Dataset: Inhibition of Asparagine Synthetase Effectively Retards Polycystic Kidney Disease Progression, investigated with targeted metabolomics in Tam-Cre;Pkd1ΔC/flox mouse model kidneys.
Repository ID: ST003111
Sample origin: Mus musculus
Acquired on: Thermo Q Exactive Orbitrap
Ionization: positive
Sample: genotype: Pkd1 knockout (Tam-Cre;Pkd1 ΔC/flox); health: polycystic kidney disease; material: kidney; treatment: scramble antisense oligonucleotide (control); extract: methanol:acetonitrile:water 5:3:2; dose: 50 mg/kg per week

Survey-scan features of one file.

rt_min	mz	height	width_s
0.24	90.507	5.6e5	1
0.25	119.086	5.5e5	4
0.26	158.961	1.7e6	3
0.27	68.993	3.0e5	2
0.28	90.507	5.7e5	2
0.30	119.086	5.4e5	3
0.31	90.507	5.6e5	2
0.33	158.961	2.0e6	5
0.33	74.096	7.4e5	23
0.33	68.993	3.1e5	2
0.33	143.959	1.1e5	7
0.35	184.986	5.9e5	1
0.35	115.964	2.4e5	3
0.37	184.986	5.8e5	1
0.38	90.507	4.8e5	2
0.39	158.961	2.1e6	2
0.39	68.993	3.5e5	4
0.39	184.986	6.2e5	1
0.40	77.999	6.2e5	11
0.41	90.507	4.5e5	1
0.41	87.004	8.3e5	12
0.42	99.014	1.1e6	12
0.42	119.086	5.5e5	18
0.42	118.086	3.6e5	1
0.42	111.020	1.6e6	1
0.43	158.961	2.1e6	3
0.43	184.986	6.6e5	7
0.43	90.507	5.3e5	1
0.43	149.956	1.1e5	24
0.44	236.939	1.0e5	24
0.48	99.014	1.1e6	6
0.49	89.505	7.9e4	2
0.54	68.993	3.4e5	9
0.55	186.993	8.6e4	25
0.55	303.884	1.3e5	20
0.55	204.967	8.6e4	22
0.56	90.526	1.3e6	21
0.57	74.531	5.1e5	1
0.57	171.100	8.0e4	3
0.57	81.521	1.0e6	2
0.57	184.986	6.5e5	5
0.57	90.507	5.9e5	10
0.57	90.526	2.0e6	1
0.57	109.561	1.3e5	2
0.57	227.944	1.1e5	2
0.57	250.627	9.2e4	2
0.58	74.033	9.2e5	2
0.58	207.111	8.3e5	3
0.58	255.939	7.9e5	2
0.58	273.949	3.9e5	2
0.58	97.552	3.2e5	2
0.58	170.041	2.8e5	2
0.58	95.546	1.8e5	2
0.58	250.960	1.7e5	2
0.58	233.618	1.4e5	2
0.58	257.635	1.4e5	2
0.58	126.595	1.3e5	2
0.58	143.959	1.3e5	13
0.58	84.034	1.2e5	1
0.58	90.045	1.1e5	2
0.58	284.021	1.0e5	1
0.58	114.558	8.9e4	2
0.58	255.163	8.8e4	3
0.58	223.989	8.6e5	2
0.58	242.647	4.8e5	2
0.58	71.529	4.6e5	2
0.58	124.041	4.4e5	2
0.58	251.160	3.9e5	2
0.58	192.124	3.8e5	2
0.58	103.053	3.5e5	2
0.58	244.947	3.0e5	2
0.58	296.965	2.3e5	2
0.58	102.115	1.8e5	2
0.58	98.035	1.5e5	2
0.58	234.113	1.3e5	2
0.58	187.642	1.3e5	2
0.58	207.116	1.2e5	2
0.58	261.005	1.1e5	2
0.58	80.034	1.1e5	2
0.58	171.043	1.1e5	2
0.58	242.629	9.3e4	2
0.58	93.602	9.3e4	2
0.59	100.025	1.1e6	2
0.59	91.543	8.2e5	2
0.59	169.046	7.0e5	2
0.59	84.038	6.9e5	2
0.59	72.028	6.1e5	2
0.59	141.051	6.0e5	2
0.59	91.045	5.9e5	2
0.59	92.040	5.3e5	2
0.59	103.552	4.3e5	2
0.59	129.139	3.8e5	2
0.59	168.051	3.3e5	2
0.59	139.098	3.0e5	3
0.59	156.593	2.8e5	2
0.59	103.055	2.7e5	2
0.59	103.543	2.1e5	2
0.59	143.997	2.1e5	1
0.59	170.445	2.1e5	3
0.59	142.590	2.0e5	3
